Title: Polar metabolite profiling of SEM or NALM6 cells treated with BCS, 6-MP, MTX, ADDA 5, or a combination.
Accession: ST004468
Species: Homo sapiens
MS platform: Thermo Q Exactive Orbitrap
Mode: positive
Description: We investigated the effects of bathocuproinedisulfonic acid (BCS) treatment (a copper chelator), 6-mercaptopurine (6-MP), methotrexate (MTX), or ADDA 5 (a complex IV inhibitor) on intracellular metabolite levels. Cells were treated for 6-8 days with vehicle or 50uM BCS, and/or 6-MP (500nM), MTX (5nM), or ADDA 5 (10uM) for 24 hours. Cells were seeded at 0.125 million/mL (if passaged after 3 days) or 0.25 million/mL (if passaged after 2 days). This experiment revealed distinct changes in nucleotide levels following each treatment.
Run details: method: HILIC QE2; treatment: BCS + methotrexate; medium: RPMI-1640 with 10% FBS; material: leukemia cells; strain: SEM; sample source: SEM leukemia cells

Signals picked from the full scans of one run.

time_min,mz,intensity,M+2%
7.31,177.066,2.9e5,-
7.31,224.103,2.9e5,-
7.31,266.087,2.9e5,-
7.31,143.045,2.9e5,-
7.31,313.103,2.8e5,-
7.31,187.108,2.8e5,-
7.31,125.035,2.8e5,-
7.31,345.092,2.8e5,-
7.31,335.108,2.7e5,-
7.31,403.080,2.7e5,-
7.31,329.061,2.6e5,-
7.31,468.070,2.6e5,-
7.31,227.103,2.6e5,-
7.31,482.086,2.6e5,-
7.31,285.119,2.5e5,-
7.31,416.129,2.5e5,-
7.31,315.118,2.5e5,-
7.31,325.064,2.5e5,-
7.31,328.113,2.4e5,-
7.31,269.113,2.4e5,-
7.31,419.129,2.4e5,-
7.31,371.108,2.4e5,-
7.31,515.060,2.3e5,-
7.31,370.124,2.3e5,-
7.31,193.061,2.3e5,-
7.31,388.134,2.3e5,-
7.31,367.005,2.3e5,-
7.31,166.050,2.2e5,-
7.31,253.082,2.2e5,-
7.31,368.108,2.1e5,-
7.31,258.073,2.1e5,-
7.31,527.097,2.1e5,-
7.31,272.124,2.0e5,-
7.31,398.118,2.0e5,-
7.31,179.082,2.0e5,-
7.31,342.129,2.0e5,-
7.31,356.108,1.9e5,-
7.31,287.123,1.8e5,-
7.31,369.092,1.7e5,-
7.31,268.129,1.7e5,-
7.31,140.071,1.7e5,-
7.31,223.071,1.6e5,-
7.33,538.005,1.5e6,-
7.33,277.103,9.4e5,-
7.33,385.087,4.2e5,-
7.33,438.124,3.8e5,-
7.33,425.140,3.6e5,-
7.33,155.010,3.2e5,-
7.33,274.080,3.1e5,-
7.33,284.087,3.0e5,-
7.33,468.124,2.9e5,-
7.33,427.098,2.7e5,-
7.33,233.066,2.7e5,-
7.33,434.129,2.6e5,-
7.33,438.060,2.4e5,-
7.33,197.056,2.3e5,-
7.33,258.108,2.2e5,-
7.33,214.119,2.2e5,-
7.33,150.055,2.1e5,-
7.33,182.045,2.0e5,-
7.33,378.103,2.0e5,-
7.33,240.098,1.9e5,-
7.33,339.129,1.9e5,-
7.33,348.092,1.6e5,-
7.36,112.087,1.6e6,-
7.36,110.071,6.2e5,-
7.36,73.076,6.2e5,-
7.36,102.066,3.5e5,-
7.36,114.066,2.9e5,-
7.36,130.098,2.7e5,-
7.36,116.081,2.5e5,-
7.38,261.108,1.7e6,-
7.38,225.087,1.2e6,-
7.38,175.071,1.1e6,-
7.38,379.143,9.2e5,-
7.38,211.071,8.2e5,-
7.38,319.065,7.8e5,-
7.38,384.152,7.7e5,-
7.38,165.066,7.2e5,-
7.38,246.061,6.7e5,-
7.38,116.074,6.6e5,-
7.38,241.154,6.5e5,-
7.38,316.066,4.8e5,-
7.38,116.076,4.6e5,-
7.38,214.090,4.0e5,-
7.38,383.054,4.0e5,-
7.38,244.093,3.7e5,-
7.38,380.091,3.5e5,-
7.38,291.082,3.3e5,-
7.38,554.107,2.7e5,-
7.38,232.101,2.5e5,-
7.38,279.058,2.4e5,-
7.38,445.977,2.3e5,-
7.38,663.453,2.0e5,-
7.38,122.080,1.9e5,-
7.38,360.140,1.8e5,-
7.38,146.980,1.6e5,-
7.41,145.099,7.0e5,-
7.41,144.982,4.5e5,-
7.41,302.098,4.4e5,-
7.41,372.139,3.7e5,-
7.41,212.055,3.2e5,-
7.41,317.047,2.9e5,-
7.41,244.082,2.8e5,-
7.41,303.118,2.1e5,-
7.41,169.097,2.0e5,-
7.41,366.075,2.0e5,-
7.41,147.077,1.8e5,-
7.41,198.088,1.6e5,-
7.43,81.045,8.6e5,-
7.43,125.084,7.9e5,-
7.43,124.051,1.9e5,-
7.43,220.119,1.6e5,-
7.46,113.035,7.4e5,-
7.46,113.023,4.1e5,-
7.46,141.018,3.4e5,-
7.46,381.045,2.9e5,-
7.46,311.087,2.7e5,-
7.46,232.045,2.1e5,-
7.46,87.044,1.9e5,-
7.46,189.123,1.6e5,-
7.48,322.076,1.7e6,-
7.48,414.005,1.6e6,-
7.48,228.062,1.3e6,-
7.48,171.113,1.1e6,-
7.48,290.087,8.4e5,-
7.48,221.113,8.2e5,-
7.48,142.050,7.3e5,-
7.48,379.107,6.8e5,-
7.48,183.029,4.6e5,-
7.48,418.961,4.6e5,-
7.48,156.066,4.0e5,-
7.48,136.062,3.5e5,-
7.48,233.113,3.2e5,-
7.48,308.133,3.0e5,-
7.48,209.103,2.3e5,-
7.48,180.088,1.8e5,-
7.48,154.061,1.7e5,-
7.50,149.082,7.3e5,-
7.50,129.092,2.3e5,-
7.53,74.096,5.8e5,-
7.53,321.129,3.9e5,-
7.55,188.101,1.4e6,-
7.55,118.065,4.6e5,-
7.55,149.044,3.0e5,-
7.55,460.203,2.8e5,-
7.55,185.045,2.8e5,-
7.58,127.076,1.9e6,-
7.58,430.091,1.8e6,-
7.58,230.113,1.8e6,-
7.58,187.071,1.7e6,-
7.58,219.098,1.7e6,-
7.58,141.066,1.6e6,-
7.58,190.035,1.6e6,-
7.58,184.061,1.5e6,-
7.58,156.074,1.4e6,-
7.58,227.055,1.4e6,-
7.58,454.177,1.4e6,12
7.58,173.056,1.4e6,-
7.58,122.096,1.2e6,-
7.58,197.045,1.2e6,-
7.58,203.066,1.2e6,-
7.58,444.149,1.2e6,-
7.58,220.082,9.7e5,-
7.58,119.049,9.7e5,-
7.58,257.090,9.5e5,-
7.58,214.071,9.5e5,-
7.58,174.076,9.3e5,-
7.58,269.099,9.0e5,-
7.58,226.180,8.6e5,-
7.58,150.076,8.6e5,-
7.58,293.097,8.3e5,-
7.58,262.092,8.1e5,-
7.58,248.076,8.0e5,-
7.58,276.195,7.9e5,-
7.58,296.131,7.7e5,-
7.58,249.108,7.5e5,-
7.58,147.044,7.4e5,-
7.58,280.136,7.1e5,-
7.58,169.061,6.9e5,-
7.58,228.196,6.8e5,-
7.58,135.102,6.7e5,-
7.58,132.066,6.6e5,-
7.58,420.331,6.5e5,-
7.58,234.097,6.4e5,-
7.58,202.119,5.9e5,-
7.58,209.044,5.9e5,-
7.58,172.060,5.8e5,-
7.58,230.066,5.8e5,-
7.58,235.108,5.7e5,-
7.58,252.108,5.6e5,-
7.58,216.087,5.3e5,-
7.58,154.050,5.3e5,-
7.58,126.055,5.0e5,-
7.58,148.087,4.7e5,-
7.58,315.082,4.7e5,-
7.58,155.034,4.6e5,-
7.58,285.070,4.6e5,-
7.58,333.129,4.4e5,-
7.58,138.055,4.4e5,-
